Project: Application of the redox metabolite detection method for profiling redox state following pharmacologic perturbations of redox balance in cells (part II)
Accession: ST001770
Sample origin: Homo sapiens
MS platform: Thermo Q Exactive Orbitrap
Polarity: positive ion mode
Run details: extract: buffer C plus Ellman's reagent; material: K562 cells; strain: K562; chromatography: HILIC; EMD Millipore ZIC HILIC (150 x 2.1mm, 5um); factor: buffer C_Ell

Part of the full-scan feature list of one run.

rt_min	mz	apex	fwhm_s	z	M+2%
0.09	74.096	9.6e7	6	-	-
0.32	74.096	8.8e7	15	-	-
0.37	74.098	1.1e6	18	-	-
0.42	74.096	8.0e7	25	-	-
0.49	130.159	4.6e6	27	-	-
0.52	102.128	5.4e6	42	-	-
0.61	124.087	4.7e6	15	-	-
0.81	74.096	6.1e7	6	-	-
0.81	130.159	5.5e6	44	-	-
0.86	74.096	6.1e7	7	-	-
0.89	124.087	4.7e6	53	-	-
0.96	74.096	5.6e7	6	-	-
1.01	74.096	6.0e7	10	-	-
1.09	74.096	5.7e7	9	-	-
1.16	74.096	5.6e7	15	-	-
1.34	74.096	5.3e7	7	-	-
1.52	74.096	4.6e7	15	-	-
1.60	339.288	2.1e6	9	-	-
1.60	838.555	1.4e6	9	-	-
1.63	681.842	3.3e6	9	3	-
1.63	766.533	2.6e6	17	1	-
1.63	701.189	2.5e6	9	3	-
1.63	662.495	2.3e6	11	3	-
1.63	750.537	2.2e6	11	1	-
1.63	739.884	2.2e6	9	3	-
1.63	748.521	2.1e6	13	1	-
1.63	759.900	1.9e6	9	-	-
1.63	643.148	1.8e6	11	3	-
1.63	623.800	1.6e6	11	3	-
1.63	603.204	1.5e6	9	-	-
1.63	759.231	1.5e6	11	-	-
1.63	790.535	1.5e6	9	-	-
1.63	885.365	1.2e6	9	1	-
1.63	588.694	1.2e6	9	-	-
1.63	797.925	1.2e6	11	1	-
1.63	722.507	1.2e6	15	-	-
1.67	808.553	7.3e7	9	1	14
1.67	836.583	6.0e7	9	1	15
1.67	391.283	2.4e7	11	1	-
1.67	864.616	2.1e7	13	1	16
1.67	791.527	2.0e7	11	1	9
1.67	782.566	1.9e7	17	1	-
1.67	822.533	1.9e7	11	1	15
1.67	850.564	1.9e7	11	1	17
1.67	436.341	1.8e7	11	1	3
1.67	806.567	1.8e7	15	1	-
1.67	834.598	1.3e7	15	1	-
1.67	810.595	9.4e6	19	1	-
1.67	832.583	8.8e6	13	1	-
1.67	792.557	7.7e6	9	1	17
1.67	820.588	7.1e6	9	1	-
1.67	464.372	7.0e6	13	1	-
1.67	780.551	6.4e6	15	1	-
1.67	822.569	5.1e6	9	1	15
1.67	768.586	5.1e6	17	1	-
1.67	149.023	4.9e6	11	-	-
1.67	744.551	4.5e6	23	-	-
1.67	775.532	3.8e6	9	1	-
1.67	81.393	3.4e6	9	-	-
1.67	794.534	3.4e6	11	1	17
1.67	787.499	3.3e6	11	1	-
1.67	848.620	3.0e6	9	1	-
1.67	773.516	2.8e6	11	1	-
1.67	720.545	2.7e6	19	3	-
1.67	447.345	2.6e6	11	1	-
1.67	850.600	2.6e6	9	1	-
1.67	89.839	2.5e6	9	-	-
1.67	778.578	2.3e6	11	3	-
1.67	724.525	2.3e6	23	1	-
1.67	89.837	2.2e6	9	-	-
1.67	719.538	2.0e6	21	-	-
1.67	798.596	2.0e6	11	1	-
1.67	764.520	2.0e6	9	1	-
1.67	92.954	1.9e6	11	-	-
1.67	429.335	1.8e6	11	1	-
1.67	87.511	1.8e6	21	-	-
1.67	716.519	1.7e6	21	1	-
1.67	92.952	1.7e6	11	-	-
1.67	604.453	1.6e6	9	-	-
1.67	443.314	1.6e6	11	-	-
1.67	818.603	1.6e6	15	1	-
1.67	225.184	1.5e6	11	-	-
1.67	87.509	1.5e6	19	-	-
1.67	790.569	1.5e6	13	-	-
1.67	878.595	1.5e6	15	1	-
1.67	804.551	1.4e6	13	1	-
1.67	748.576	1.4e6	23	1	-
1.67	866.558	1.4e6	11	1	-
1.67	862.628	1.3e6	13	-	-
1.67	768.548	1.3e6	28	1	-
1.67	760.237	1.2e6	6	-	-
1.67	898.166	1.2e6	6	-	-
1.67	89.950	1.2e6	11	-	-
1.67	764.555	1.1e6	13	-	-
1.67	602.953	1.1e6	6	2	-
1.67	778.538	1.0e6	11	1	-
1.67	743.575	1.0e6	21	-	-
1.67	769.486	1.0e6	9	-	-
1.67	89.949	1.0e6	11	-	-
1.67	617.463	1.0e6	9	2	-
1.70	760.581	2.9e8	21	1	-
1.70	732.551	1.3e8	19	1	-
1.70	786.597	1.2e8	21	1	-
1.70	758.566	7.5e7	17	1	-
1.70	784.582	2.0e7	17	1	-
1.70	730.536	1.0e7	17	1	-
1.70	84.508	9.4e6	19	-	-
1.70	84.507	8.1e6	13	-	-
1.70	763.592	7.7e6	21	-	-
1.70	812.612	5.4e6	19	1	-
1.70	772.581	5.3e6	19	1	-
1.70	745.591	5.0e6	23	-	-
1.70	794.601	4.6e6	17	1	-
1.70	772.617	4.5e6	23	-	-
1.70	756.551	4.1e6	15	1	-
1.70	81.393	4.0e6	17	-	-
1.70	87.399	3.8e6	13	-	-
1.70	716.556	3.7e6	19	1	-
1.70	792.588	3.6e6	19	1	-
1.70	770.601	3.5e6	19	1	-
1.70	87.398	3.2e6	13	-	-
1.70	766.570	2.8e6	17	1	-
1.70	84.285	2.2e6	17	-	-
1.70	184.073	2.1e6	21	-	-
1.70	84.283	2.0e6	17	-	-
1.70	81.506	1.6e6	19	-	-
1.70	754.534	1.4e6	15	-	-
1.74	706.535	3.6e7	21	1	11
1.74	718.571	1.1e7	21	1	-
1.74	704.520	1.0e7	17	1	-
1.74	746.566	8.4e6	21	1	-
1.74	84.620	4.2e6	19	-	-
1.74	774.596	3.7e6	23	1	-
1.74	776.577	2.9e6	13	1	-
1.74	690.540	2.3e6	21	1	-
1.74	760.638	1.7e6	19	1	-
1.74	800.612	1.4e6	19	1	-
1.74	81.504	1.3e6	19	-	-
1.74	78.503	1.1e6	19	-	-
1.77	762.588	3.4e7	21	-	-
1.77	788.610	2.8e7	23	1	10
1.77	703.572	2.5e7	21	1	12
1.77	734.564	2.3e7	21	1	10
1.77	746.603	2.2e7	23	1	11
1.77	393.284	1.5e7	13	1	-
1.77	449.347	1.4e7	15	1	4
1.77	744.587	1.1e7	23	-	-
1.77	808.582	1.1e7	21	1	-
1.77	701.556	7.2e6	17	1	-
1.77	814.629	7.0e6	23	1	20
1.77	678.504	6.7e6	17	1	10
1.77	421.316	5.4e6	15	1	-
1.77	376.258	5.2e6	13	1	-
1.77	692.555	4.7e6	19	1	-
1.77	718.535	3.6e6	23	-	-
1.77	84.619	3.6e6	19	-	-
1.77	745.554	2.0e6	26	-	-
1.77	675.541	1.9e6	17	1	-
1.77	742.571	1.5e6	21	-	-
1.77	731.603	1.2e6	28	-	-
1.77	338.340	1.1e6	41	-	-
1.77	785.647	1.1e6	34	-	-
1.77	761.656	1.1e6	17	-	-
1.77	764.593	1.1e6	17	-	-
1.77	721.553	1.0e6	15	-	-
1.77	840.642	1.0e6	21	1	-
1.81	442.036	1.4e7	11	1	7
1.81	720.586	5.3e6	21	1	13
1.81	470.067	2.6e6	13	1	-
1.81	773.621	2.2e6	26	1	-
1.81	474.008	1.5e6	8	-	-
1.81	811.664	1.5e6	30	1	-
1.81	304.174	1.4e6	13	-	-
1.81	585.269	1.0e6	13	-	-
1.84	428.020	5.3e6	11	1	-
1.84	345.273	1.4e6	11	-	-
1.88	524.370	8.0e6	17	1	-
1.88	522.354	7.5e6	17	1	-
1.92	496.338	1.3e7	17	1	5
1.92	288.288	2.3e6	19	1	-
1.92	228.195	1.6e6	19	-	-
1.92	367.131	1.4e6	9	-	-
1.92	482.323	1.1e6	17	1	-
1.92	191.164	1.0e6	9	-	-
1.95	74.096	3.7e7	17	-	-
1.95	813.681	1.7e6	36	1	-
1.95	494.323	1.7e6	17	1	-
1.95	482.359	1.4e6	15	-	-
1.95	217.106	1.1e6	8	-	-
1.99	160.042	2.1e8	8	1	5
1.99	408.194	2.5e7	13	1	3
1.99	114.037	1.3e7	8	-	-
1.99	91.054	2.4e6	8	-	-
1.99	335.084	2.4e6	11	-	-
1.99	380.137	2.2e6	11	-	-
1.99	161.042	1.5e6	8	-	-
1.99	532.083	1.4e6	11	1	-
1.99	149.059	1.2e6	11	-	-
2.02	380.162	3.7e8	11	1	4
2.02	335.105	3.6e8	11	1	4
